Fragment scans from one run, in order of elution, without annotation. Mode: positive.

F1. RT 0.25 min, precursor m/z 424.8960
75.0176 3
90.9767 100
97.8562 4
220.9348 60
288.9223 38

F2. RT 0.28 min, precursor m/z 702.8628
54.9086 3
56.9209 3
90.9767 49
158.9643 53
226.9515 100
234.7832 4
235.0755 4
259.0512 4
362.9270 12
430.9075 4
539.0176 4
543.7495 4

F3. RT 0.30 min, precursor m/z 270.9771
66.9001 4
82.8749 4
89.9636 4
108.0442 12
120.9819 5
135.0028 100
156.0115 17

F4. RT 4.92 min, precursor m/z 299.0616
91.0573 5
211.2641 5
251.2983 5
283.0302 17
285.0277 11
299.0617 100

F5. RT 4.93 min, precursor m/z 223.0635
51.7798 14
59.4985 17
176.9803 50
188.5134 22
199.9968 100
223.0638 91

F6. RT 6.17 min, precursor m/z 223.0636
54.0253 19
60.0601 18
207.0328 31
210.0079 24
223.0644 100

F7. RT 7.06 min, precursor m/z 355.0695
71.0858 8
73.0471 19
75.0263 7
79.0212 17
91.0574 100
93.0368 16
95.0160 22
117.0732 13
131.0882 15
268.9783 10
285.0093 45
313.2919 9
331.3027 8
355.0705 28

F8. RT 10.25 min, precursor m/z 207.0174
115.9641 100
116.9718 5
133.9746 43
156.9907 7
165.9910 9
184.0015 16

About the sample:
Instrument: Q Exactive
Study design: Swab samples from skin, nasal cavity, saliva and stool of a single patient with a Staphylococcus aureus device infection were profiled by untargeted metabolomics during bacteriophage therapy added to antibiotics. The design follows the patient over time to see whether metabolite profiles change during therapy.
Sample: run type: blank
Study: Bacteriophage
Keywords: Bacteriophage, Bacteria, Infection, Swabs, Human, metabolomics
